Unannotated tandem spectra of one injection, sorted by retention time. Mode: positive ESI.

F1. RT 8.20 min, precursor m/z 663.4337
103.044 (20), 115.081 (19), 117.097 (38), 175.137 (44), 375.198 (17), 389.253 (18), 433.241 (32), 491.283 (19), 607.367 (20), 634.435 (16), 634.930 (24), 660.448 (16), 661.462 (30), 663.433 (999)

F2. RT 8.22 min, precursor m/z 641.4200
115.082 (19), 117.096 (49), 131.073 (18), 175.099 (19), 175.137 (54), 233.178 (33), 389.212 (20), 389.256 (30), 505.335 (22), 581.370 (23), 581.717 (28), 612.418 (37), 612.926 (19), 641.420 (999)

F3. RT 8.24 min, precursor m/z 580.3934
99.086 (411), 117.097 (999), 157.129 (366), 175.138 (986), 233.177 (578), 313.205 (392), 331.215 (883), 371.243 (366), 389.252 (851), 447.292 (832), 505.336 (732), 539.312 (887), 563.376 (447), 577.356 (514)

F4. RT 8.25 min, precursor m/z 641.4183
99.084 (21), 117.097 (53), 175.138 (40), 186.125 (18), 233.179 (21), 331.212 (24), 389.250 (28), 447.259 (26), 505.331 (19), 563.340 (23), 612.419 (47), 612.911 (30), 621.388 (19), 641.420 (999)

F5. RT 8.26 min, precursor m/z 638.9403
117.062 (848), 117.096 (948), 157.126 (575), 175.140 (972), 177.115 (469), 389.213 (667), 447.267 (571), 506.327 (489), 581.235 (712), 612.417 (917), 612.918 (876), 635.435 (999), 635.739 (595), 636.075 (647)

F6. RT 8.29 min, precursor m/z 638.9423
99.088 (347), 117.097 (853), 175.140 (557), 233.179 (361), 389.232 (295), 393.091 (328), 447.276 (326), 505.302 (282), 581.247 (999), 612.424 (754), 635.430 (767), 635.738 (500), 636.403 (289), 637.307 (301)

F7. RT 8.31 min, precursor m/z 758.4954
103.045 (32), 115.082 (25), 117.096 (86), 157.109 (32), 175.138 (58), 186.129 (38), 233.179 (38), 389.255 (26), 447.293 (27), 565.320 (29), 623.363 (34), 681.403 (26), 739.448 (27), 758.494 (999)

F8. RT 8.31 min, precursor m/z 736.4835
103.045 (23), 117.097 (76), 157.108 (29), 157.127 (27), 175.138 (50), 186.128 (28), 233.178 (33), 447.296 (22), 463.253 (22), 521.295 (25), 579.336 (22), 637.378 (24), 695.423 (27), 736.481 (999)

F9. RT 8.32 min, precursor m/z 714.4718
103.044 (21), 115.081 (17), 117.096 (57), 157.107 (20), 175.137 (41), 233.178 (21), 331.210 (16), 361.188 (26), 419.227 (18), 477.270 (17), 535.313 (18), 651.396 (25), 709.445 (18), 714.467 (999)

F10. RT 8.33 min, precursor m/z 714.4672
103.045 (27), 117.096 (57), 157.125 (20), 175.136 (43), 186.128 (20), 361.188 (19), 419.227 (21), 477.265 (21), 535.312 (20), 593.355 (21), 651.397 (23), 709.432 (24), 710.444 (21), 714.465 (999)

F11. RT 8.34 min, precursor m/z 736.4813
99.086 (27), 117.096 (79), 157.111 (26), 175.138 (58), 186.128 (24), 233.178 (24), 389.254 (31), 447.292 (31), 463.254 (22), 505.339 (21), 521.297 (21), 579.332 (23), 637.376 (22), 736.479 (999)

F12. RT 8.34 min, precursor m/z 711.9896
99.086 (267), 103.043 (269), 108.092 (256), 115.079 (297), 117.096 (999), 147.071 (288), 157.110 (275), 175.136 (513), 233.180 (372), 389.252 (351), 535.310 (309), 593.353 (311), 651.399 (277), 709.440 (331)

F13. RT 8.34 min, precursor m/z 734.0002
103.044 (256), 108.092 (290), 115.082 (370), 117.096 (871), 175.138 (617), 186.129 (269), 233.179 (411), 306.284 (446), 313.201 (276), 389.259 (295), 505.332 (212), 695.423 (245), 730.494 (999), 730.992 (390)

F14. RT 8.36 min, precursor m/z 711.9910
115.081 (380), 117.096 (999), 157.110 (347), 175.138 (979), 233.179 (508), 389.252 (495), 419.225 (370), 447.296 (450), 477.268 (432), 593.348 (320), 651.398 (340), 708.479 (504), 708.986 (326), 709.445 (471)

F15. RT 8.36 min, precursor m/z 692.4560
103.044 (26), 117.097 (53), 157.126 (22), 175.138 (44), 186.129 (24), 233.177 (25), 313.201 (28), 389.256 (31), 433.250 (21), 447.301 (20), 491.284 (24), 665.415 (29), 689.438 (20), 692.453 (999)

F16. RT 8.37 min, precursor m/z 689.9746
115.082 (290), 117.097 (999), 157.111 (319), 157.126 (254), 175.137 (564), 233.177 (356), 313.202 (304), 375.201 (259), 433.241 (341), 447.298 (342), 491.282 (230), 607.371 (356), 665.404 (264), 686.452 (279)

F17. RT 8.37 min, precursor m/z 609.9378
117.095 (334), 149.138 (179), 163.153 (140), 175.138 (204), 215.185 (124), 257.232 (137), 285.261 (175), 369.354 (999), 370.361 (336), 389.252 (177), 447.295 (202), 505.334 (172), 606.715 (238), 607.052 (163)

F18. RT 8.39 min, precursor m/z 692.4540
103.044 (25), 117.096 (76), 157.110 (21), 175.138 (43), 186.129 (26), 233.178 (26), 313.206 (26), 447.296 (23), 491.283 (25), 505.338 (24), 549.329 (28), 607.370 (25), 665.410 (34), 692.454 (999)

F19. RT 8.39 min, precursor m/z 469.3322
187.041 (999), 188.045 (103), 205.050 (32), 469.333 (230)

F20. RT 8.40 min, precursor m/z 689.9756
99.085 (365), 108.091 (225), 115.081 (288), 117.096 (999), 133.090 (420), 157.111 (273), 161.086 (210), 175.137 (610), 233.178 (302), 331.211 (253), 389.256 (401), 433.240 (265), 491.287 (338), 686.457 (479)

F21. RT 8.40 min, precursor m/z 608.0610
109.107 (114), 135.123 (113), 149.138 (122), 163.154 (102), 189.169 (142), 203.184 (109), 205.199 (111), 243.215 (123), 257.230 (156), 285.262 (157), 369.355 (999), 370.357 (351), 606.048 (109), 606.387 (100)

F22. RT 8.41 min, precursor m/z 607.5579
123.122 (105), 135.122 (128), 149.139 (135), 163.152 (128), 179.184 (119), 189.168 (123), 203.185 (168), 217.198 (133), 243.215 (131), 257.231 (157), 285.262 (158), 369.355 (999), 370.358 (304), 606.050 (102)

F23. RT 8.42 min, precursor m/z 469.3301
187.042 (999), 188.045 (97), 205.053 (45), 469.333 (268)

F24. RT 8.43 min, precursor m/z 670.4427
117.058 (29), 117.096 (47), 157.106 (27), 175.138 (40), 186.129 (35), 233.177 (22), 389.217 (27), 447.258 (44), 447.293 (26), 505.313 (22), 563.346 (23), 621.412 (24), 641.446 (33), 670.442 (999)

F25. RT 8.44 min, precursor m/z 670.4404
117.061 (23), 117.096 (57), 157.108 (23), 175.138 (36), 313.205 (19), 389.220 (25), 389.252 (28), 447.262 (23), 447.289 (23), 505.304 (30), 621.383 (23), 641.439 (37), 641.944 (26), 670.441 (999)

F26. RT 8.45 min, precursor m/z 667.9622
117.096 (381), 157.128 (178), 175.137 (323), 186.128 (193), 233.180 (250), 447.261 (220), 447.293 (185), 505.298 (223), 641.439 (227), 641.939 (279), 664.766 (792), 665.099 (999), 665.434 (593), 665.770 (350)

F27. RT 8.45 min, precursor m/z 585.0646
89.066 (561), 117.097 (999), 133.093 (734), 175.139 (923), 313.204 (698), 331.212 (514), 375.222 (396), 389.255 (986), 447.296 (860), 505.338 (556), 549.349 (404), 553.324 (456), 563.378 (414), 582.377 (577)

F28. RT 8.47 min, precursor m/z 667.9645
117.059 (242), 117.096 (333), 157.127 (245), 175.139 (487), 389.220 (270), 389.252 (249), 447.263 (260), 641.437 (333), 664.447 (397), 664.765 (914), 664.956 (216), 665.099 (999), 665.435 (600), 665.765 (242)

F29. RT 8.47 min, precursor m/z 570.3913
115.082 (416), 117.096 (999), 133.092 (548), 157.126 (446), 175.137 (816), 371.237 (443), 389.254 (752), 393.213 (490), 447.293 (649), 448.300 (407), 505.334 (438), 567.341 (803), 567.866 (394), 568.360 (512)

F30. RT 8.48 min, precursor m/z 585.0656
87.050 (325), 99.085 (337), 117.097 (999), 255.155 (273), 331.211 (433), 371.244 (325), 389.254 (346), 433.272 (260), 437.237 (312), 447.298 (431), 505.335 (275), 553.315 (359), 582.376 (241), 583.393 (252)

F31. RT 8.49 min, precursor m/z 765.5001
103.045 (35), 115.081 (31), 117.096 (126), 157.126 (35), 175.136 (78), 186.129 (41), 233.178 (35), 389.254 (40), 405.212 (33), 447.295 (40), 463.252 (35), 637.376 (37), 753.461 (37), 765.501 (999)

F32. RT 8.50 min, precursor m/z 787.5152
99.086 (32), 117.097 (79), 157.108 (53), 157.125 (36), 175.138 (67), 186.127 (53), 233.180 (43), 389.256 (44), 391.198 (30), 447.297 (30), 565.330 (42), 681.402 (39), 739.455 (41), 787.513 (999)

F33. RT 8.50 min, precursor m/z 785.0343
103.045 (254), 115.082 (433), 117.097 (999), 157.109 (324), 157.127 (329), 175.137 (786), 186.127 (337), 233.177 (485), 447.296 (279), 681.401 (258), 739.451 (365), 781.027 (373), 781.528 (949), 782.030 (491)

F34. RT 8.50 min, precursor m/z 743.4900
103.044 (33), 117.096 (57), 157.111 (26), 157.127 (32), 175.138 (51), 186.130 (48), 233.180 (39), 389.255 (41), 447.295 (36), 477.269 (29), 535.305 (32), 593.353 (24), 709.441 (39), 743.488 (999)

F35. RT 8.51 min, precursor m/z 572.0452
117.097 (198), 175.142 (107), 313.208 (107), 331.210 (102), 371.238 (103), 389.253 (201), 447.297 (94), 505.333 (159), 556.351 (94), 563.379 (119), 567.326 (83), 569.372 (79), 570.371 (96), 572.038 (999)

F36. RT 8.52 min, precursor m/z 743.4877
99.087 (25), 103.045 (24), 117.096 (67), 157.108 (23), 175.138 (49), 186.130 (37), 233.179 (35), 389.253 (43), 419.227 (24), 447.297 (39), 505.333 (25), 535.311 (27), 593.352 (27), 743.489 (999)

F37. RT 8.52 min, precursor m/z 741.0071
99.086 (375), 115.081 (495), 117.097 (923), 157.128 (446), 175.137 (999), 186.130 (394), 233.179 (562), 389.257 (355), 419.228 (325), 447.297 (344), 535.312 (357), 651.390 (329), 709.441 (372), 737.500 (500)

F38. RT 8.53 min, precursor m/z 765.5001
115.081 (30), 117.096 (94), 157.108 (26), 157.126 (44), 175.138 (88), 186.128 (49), 215.150 (28), 233.181 (43), 389.258 (44), 405.214 (30), 447.293 (30), 505.337 (31), 753.463 (36), 765.501 (999)

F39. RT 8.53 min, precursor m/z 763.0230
108.091 (174), 115.081 (253), 117.097 (999), 157.128 (286), 175.137 (566), 186.129 (293), 233.181 (313), 389.250 (313), 447.292 (250), 463.252 (220), 753.464 (215), 759.006 (250), 759.514 (763), 760.015 (414)

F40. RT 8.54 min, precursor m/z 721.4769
103.044 (36), 108.091 (24), 117.097 (95), 157.128 (29), 175.137 (46), 186.128 (50), 375.204 (25), 389.254 (27), 433.245 (29), 447.295 (41), 549.326 (28), 607.377 (27), 718.465 (26), 721.474 (999)

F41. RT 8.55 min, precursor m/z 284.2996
88.083 (117), 102.099 (50), 135.126 (52), 284.298 (999)

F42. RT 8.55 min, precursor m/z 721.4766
103.045 (24), 117.096 (78), 157.108 (21), 157.128 (20), 175.138 (57), 186.127 (24), 233.178 (25), 389.255 (34), 433.243 (32), 447.296 (26), 549.326 (40), 607.369 (21), 665.413 (24), 721.474 (999)

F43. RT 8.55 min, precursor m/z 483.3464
481.288 (51), 481.368 (217), 483.348 (999)

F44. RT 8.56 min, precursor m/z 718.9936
99.087 (282), 103.044 (246), 115.080 (318), 117.096 (999), 157.126 (261), 175.138 (780), 186.128 (310), 233.179 (434), 375.201 (250), 389.257 (336), 491.282 (315), 549.325 (278), 665.407 (303), 715.474 (290)

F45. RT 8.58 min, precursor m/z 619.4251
87.050 (379), 99.087 (396), 117.097 (999), 133.092 (413), 157.129 (393), 175.135 (647), 233.180 (321), 313.203 (469), 331.210 (367), 389.254 (562), 447.292 (568), 539.312 (327), 563.379 (405), 616.397 (337)

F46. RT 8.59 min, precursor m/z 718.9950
99.087 (221), 103.044 (398), 117.096 (999), 157.127 (299), 175.137 (720), 186.130 (325), 233.180 (234), 375.200 (241), 389.256 (261), 491.282 (290), 505.334 (225), 549.322 (260), 715.486 (626), 715.979 (216)

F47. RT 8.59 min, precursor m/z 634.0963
99.087 (221), 115.082 (271), 117.096 (999), 133.092 (329), 157.127 (254), 175.138 (585), 233.180 (333), 313.200 (259), 331.213 (381), 389.253 (622), 447.294 (905), 505.335 (519), 563.377 (325), 621.420 (292)

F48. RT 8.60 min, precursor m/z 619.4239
99.087 (318), 117.096 (999), 175.136 (554), 313.200 (424), 331.208 (400), 389.250 (624), 429.288 (301), 447.296 (882), 481.264 (288), 484.306 (317), 505.336 (338), 513.320 (379), 563.378 (376), 597.349 (377)

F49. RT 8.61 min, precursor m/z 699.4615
99.087 (25), 117.095 (54), 157.126 (29), 175.136 (31), 177.120 (25), 233.175 (26), 389.225 (33), 447.292 (31), 563.339 (36), 621.384 (32), 679.430 (26), 697.083 (23), 697.431 (25), 699.461 (999)

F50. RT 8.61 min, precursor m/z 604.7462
87.050 (335), 115.080 (405), 117.097 (999), 133.091 (463), 157.128 (411), 175.137 (680), 233.180 (387), 313.204 (484), 389.252 (522), 437.237 (447), 447.295 (868), 448.300 (325), 505.336 (476), 601.395 (340)

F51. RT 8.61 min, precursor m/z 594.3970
87.049 (55), 117.096 (124), 175.137 (58), 313.200 (62), 371.242 (53), 389.253 (76), 407.189 (53), 447.297 (108), 505.335 (98), 591.389 (999), 591.724 (806), 592.055 (578), 592.390 (265), 592.727 (58)

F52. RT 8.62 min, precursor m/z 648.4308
99.085 (64), 117.097 (181), 175.136 (84), 233.178 (65), 389.251 (116), 447.296 (64), 612.418 (346), 612.916 (231), 613.416 (113), 644.742 (120), 645.078 (293), 645.415 (203), 645.751 (127), 648.427 (999)

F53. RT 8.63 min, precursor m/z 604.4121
99.086 (297), 117.096 (999), 133.092 (383), 175.137 (455), 177.117 (302), 313.203 (332), 331.211 (319), 389.254 (753), 437.237 (473), 447.296 (554), 495.279 (339), 505.333 (698), 563.376 (486), 601.386 (378)

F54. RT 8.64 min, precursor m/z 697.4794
117.097 (999), 133.091 (340), 157.109 (293), 157.127 (368), 175.137 (628), 186.131 (308), 233.178 (408), 331.215 (291), 389.219 (310), 389.254 (347), 447.260 (409), 621.391 (415), 670.962 (309), 679.420 (311)

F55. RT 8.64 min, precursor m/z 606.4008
117.097 (141), 175.138 (63), 313.205 (57), 389.252 (68), 404.246 (48), 437.237 (55), 447.297 (114), 491.301 (48), 505.336 (55), 553.320 (63), 563.383 (52), 603.409 (52), 604.697 (52), 606.398 (999)

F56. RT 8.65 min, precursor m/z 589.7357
89.066 (266), 115.080 (294), 117.097 (999), 133.093 (326), 175.138 (421), 313.203 (359), 331.213 (290), 371.239 (277), 389.251 (654), 393.214 (334), 447.295 (530), 509.292 (316), 563.381 (317), 567.333 (373)

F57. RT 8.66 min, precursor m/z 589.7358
115.081 (423), 117.096 (951), 133.091 (351), 175.138 (974), 313.202 (506), 331.209 (392), 371.241 (335), 389.251 (717), 440.269 (335), 447.294 (999), 451.252 (369), 505.343 (545), 563.379 (372), 567.335 (485)

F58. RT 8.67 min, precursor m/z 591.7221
117.096 (134), 133.091 (67), 157.110 (63), 175.137 (97), 313.201 (70), 331.212 (91), 389.254 (163), 393.214 (86), 440.270 (70), 447.292 (122), 505.334 (101), 563.381 (66), 589.395 (59), 591.723 (999)

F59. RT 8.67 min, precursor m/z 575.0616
117.097 (842), 175.137 (475), 313.201 (690), 331.213 (537), 349.187 (317), 371.241 (363), 389.252 (999), 418.252 (287), 447.293 (971), 465.268 (281), 505.331 (434), 523.313 (375), 563.361 (583), 572.368 (328)

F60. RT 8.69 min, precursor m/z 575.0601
87.050 (295), 117.096 (717), 175.138 (437), 233.177 (364), 313.201 (311), 331.209 (382), 349.183 (313), 371.246 (412), 389.253 (999), 447.289 (944), 476.295 (293), 505.332 (954), 523.311 (343), 563.379 (367)

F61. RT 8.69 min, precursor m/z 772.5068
99.085 (35), 117.096 (77), 175.138 (62), 186.128 (29), 233.179 (36), 313.206 (27), 389.252 (36), 419.229 (34), 447.294 (44), 535.314 (30), 593.355 (24), 651.397 (29), 709.435 (27), 772.507 (999)

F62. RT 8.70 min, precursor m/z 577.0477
87.051 (65), 117.097 (127), 175.138 (90), 233.178 (64), 313.199 (63), 331.214 (70), 349.188 (82), 389.249 (129), 407.230 (62), 418.255 (59), 447.290 (90), 505.332 (106), 563.369 (64), 577.044 (999)

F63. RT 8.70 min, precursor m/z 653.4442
87.050 (452), 89.065 (347), 99.086 (475), 117.096 (779), 133.091 (999), 144.083 (434), 175.135 (466), 393.212 (443), 505.332 (526), 563.371 (475), 595.400 (378), 595.726 (334), 650.088 (417), 650.414 (513)

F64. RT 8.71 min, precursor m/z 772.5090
99.085 (31), 117.096 (89), 157.110 (35), 175.137 (73), 186.128 (40), 233.180 (29), 389.254 (44), 447.292 (45), 535.313 (31), 593.354 (28), 651.390 (30), 709.427 (33), 767.479 (40), 772.506 (999)

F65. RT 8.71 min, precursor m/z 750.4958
117.096 (81), 157.128 (36), 175.138 (55), 186.128 (44), 233.178 (47), 389.253 (42), 433.244 (35), 607.362 (37), 665.409 (42), 747.489 (143), 747.818 (134), 748.158 (72), 748.485 (67), 750.494 (999)

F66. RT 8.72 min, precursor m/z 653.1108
89.065 (423), 117.096 (999), 133.091 (781), 157.127 (588), 175.136 (843), 177.114 (415), 233.181 (752), 331.211 (506), 389.249 (411), 447.292 (446), 563.374 (487), 595.731 (458), 650.078 (526), 650.425 (654)

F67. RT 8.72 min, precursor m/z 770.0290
103.045 (330), 115.079 (350), 117.096 (999), 157.127 (490), 175.137 (807), 186.127 (350), 233.176 (503), 389.255 (332), 447.296 (366), 535.309 (393), 651.395 (344), 709.433 (326), 766.518 (468), 767.482 (393)

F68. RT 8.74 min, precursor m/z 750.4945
117.096 (72), 157.127 (29), 175.138 (56), 186.130 (29), 233.180 (36), 389.255 (42), 447.294 (30), 491.282 (31), 665.415 (29), 747.486 (129), 747.816 (123), 748.155 (102), 748.486 (56), 750.495 (999)

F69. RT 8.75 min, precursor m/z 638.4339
99.085 (308), 115.083 (608), 117.096 (999), 133.092 (747), 157.127 (352), 175.137 (739), 233.178 (393), 313.202 (277), 331.214 (421), 389.254 (664), 447.298 (903), 505.337 (650), 563.373 (441), 635.735 (319)

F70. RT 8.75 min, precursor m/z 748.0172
99.086 (278), 115.081 (238), 117.096 (666), 157.128 (292), 175.137 (489), 233.178 (244), 447.296 (218), 723.444 (200), 744.496 (255), 744.850 (867), 745.184 (999), 745.516 (799), 745.845 (511), 746.190 (218)

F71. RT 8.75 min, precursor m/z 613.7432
117.096 (197), 133.090 (117), 175.136 (200), 255.160 (87), 371.243 (92), 389.253 (168), 447.292 (216), 505.335 (152), 563.371 (84), 610.736 (961), 611.069 (999), 611.401 (624), 611.736 (324), 612.072 (106)

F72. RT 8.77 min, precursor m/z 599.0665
103.045 (175), 117.097 (384), 133.090 (162), 175.137 (316), 331.215 (181), 363.165 (164), 389.252 (289), 396.232 (154), 447.291 (282), 505.337 (243), 596.057 (999), 596.394 (763), 596.732 (498), 597.062 (177)

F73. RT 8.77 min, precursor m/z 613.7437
117.097 (131), 133.089 (67), 175.137 (143), 389.213 (59), 389.255 (162), 447.292 (127), 505.333 (103), 581.319 (68), 610.387 (63), 610.735 (926), 611.070 (999), 611.403 (611), 611.736 (196), 612.063 (92)

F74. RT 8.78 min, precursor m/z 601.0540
115.081 (54), 117.096 (158), 133.092 (64), 175.139 (80), 233.179 (71), 313.203 (83), 331.214 (82), 363.165 (64), 371.246 (56), 389.254 (97), 447.296 (123), 505.341 (103), 563.382 (74), 601.054 (999)

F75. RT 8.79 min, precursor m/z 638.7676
99.086 (229), 115.080 (298), 117.096 (999), 133.092 (224), 175.138 (348), 331.215 (294), 371.242 (224), 389.255 (478), 447.294 (676), 481.266 (310), 505.335 (437), 506.337 (217), 563.381 (276), 597.342 (292)

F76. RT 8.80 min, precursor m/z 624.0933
89.066 (424), 117.096 (999), 133.090 (589), 175.137 (872), 177.118 (380), 233.178 (432), 389.253 (979), 437.235 (368), 447.294 (760), 505.333 (610), 553.322 (433), 563.378 (381), 621.417 (500), 622.029 (749)

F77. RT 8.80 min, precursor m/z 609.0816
87.048 (418), 89.066 (392), 117.095 (999), 133.091 (813), 175.139 (849), 177.120 (426), 233.176 (369), 389.254 (632), 447.293 (858), 505.332 (642), 509.294 (342), 563.376 (665), 606.058 (637), 606.394 (639)

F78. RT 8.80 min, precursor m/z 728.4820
115.081 (33), 117.096 (75), 157.108 (29), 157.128 (36), 175.137 (74), 186.129 (35), 233.176 (32), 389.251 (52), 447.262 (26), 447.295 (37), 505.336 (32), 621.384 (27), 679.425 (28), 728.480 (999)

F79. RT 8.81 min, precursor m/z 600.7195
99.086 (107), 117.096 (194), 133.091 (87), 175.136 (102), 313.203 (82), 331.211 (98), 363.164 (99), 371.240 (66), 389.251 (154), 447.290 (157), 505.334 (120), 563.377 (82), 595.336 (67), 600.718 (999)

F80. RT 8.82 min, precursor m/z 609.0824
117.097 (999), 133.090 (599), 175.138 (674), 177.117 (345), 313.201 (443), 331.213 (407), 389.252 (810), 393.209 (783), 447.295 (825), 451.255 (380), 498.310 (346), 505.334 (585), 563.377 (414), 567.328 (366)

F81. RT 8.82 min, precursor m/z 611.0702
117.095 (107), 133.090 (65), 144.082 (52), 175.137 (84), 313.202 (55), 331.212 (57), 389.252 (86), 393.213 (79), 447.293 (120), 505.334 (59), 608.045 (49), 609.034 (53), 609.368 (61), 611.069 (999)

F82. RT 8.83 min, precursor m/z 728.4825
115.080 (32), 117.096 (68), 175.136 (48), 186.127 (39), 233.178 (37), 331.212 (33), 389.219 (34), 389.251 (34), 447.261 (33), 447.289 (30), 563.345 (29), 679.425 (34), 699.482 (35), 728.481 (999)

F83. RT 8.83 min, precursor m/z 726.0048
99.086 (478), 117.096 (979), 157.110 (469), 157.129 (359), 175.137 (999), 186.128 (514), 233.179 (526), 389.253 (587), 447.259 (360), 563.347 (419), 621.381 (451), 679.423 (394), 722.494 (601), 723.466 (416)

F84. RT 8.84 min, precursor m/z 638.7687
87.048 (206), 117.096 (407), 133.090 (279), 175.137 (539), 233.178 (268), 331.211 (259), 389.254 (342), 447.295 (328), 505.338 (395), 563.380 (342), 635.077 (539), 635.406 (999), 635.742 (713), 636.077 (228)

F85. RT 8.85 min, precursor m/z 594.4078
115.080 (349), 117.096 (841), 133.092 (500), 175.136 (443), 313.200 (350), 331.212 (365), 371.243 (273), 389.254 (706), 447.293 (999), 505.334 (718), 506.335 (287), 563.373 (456), 581.354 (348), 591.719 (340)

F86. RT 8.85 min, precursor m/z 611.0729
117.097 (119), 133.091 (50), 175.138 (92), 233.180 (53), 331.213 (48), 389.253 (114), 393.214 (73), 440.270 (45), 447.296 (117), 469.290 (60), 505.336 (73), 563.376 (62), 567.336 (50), 611.069 (999)

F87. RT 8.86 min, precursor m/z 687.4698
87.049 (384), 89.065 (593), 99.085 (565), 115.081 (376), 117.096 (999), 133.092 (866), 166.094 (455), 175.136 (846), 447.290 (416), 505.338 (503), 629.756 (353), 630.097 (537), 684.459 (508), 685.463 (485)

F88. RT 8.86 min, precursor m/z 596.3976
117.096 (140), 133.090 (73), 157.127 (66), 175.137 (70), 313.201 (72), 349.187 (51), 371.240 (51), 389.252 (171), 447.293 (148), 476.298 (48), 505.329 (117), 563.373 (89), 581.358 (57), 596.395 (999)

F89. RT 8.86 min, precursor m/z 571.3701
117.097 (191), 133.091 (104), 175.138 (138), 233.177 (88), 255.160 (98), 313.200 (140), 329.204 (81), 331.213 (96), 333.159 (85), 389.254 (307), 447.290 (164), 505.342 (174), 563.381 (93), 571.371 (999)

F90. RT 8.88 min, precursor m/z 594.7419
117.097 (701), 175.136 (353), 233.176 (301), 349.181 (438), 389.254 (957), 447.295 (999), 448.298 (269), 505.334 (768), 523.315 (330), 563.373 (412), 581.352 (545), 591.877 (266), 592.131 (272), 592.379 (293)

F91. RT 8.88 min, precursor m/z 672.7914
87.049 (54), 115.080 (68), 117.096 (166), 133.091 (76), 157.127 (75), 175.136 (91), 177.116 (63), 233.179 (55), 389.244 (54), 447.298 (51), 669.449 (155), 669.955 (149), 670.455 (999), 670.958 (594)

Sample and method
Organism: Mus musculus
Mass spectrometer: impact
Extract: 50% methanol
Method: LC-MS C18 positive ESI, maXis Impact
Health: healthy
Latitude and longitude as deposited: 32.84 N, 117.26 W
Time: day 3 post-infection
Material: feces
Treatment: uninfected control
Infection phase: post
Tags: Chagas, fecal, Trypanosoma cruzi
Accession: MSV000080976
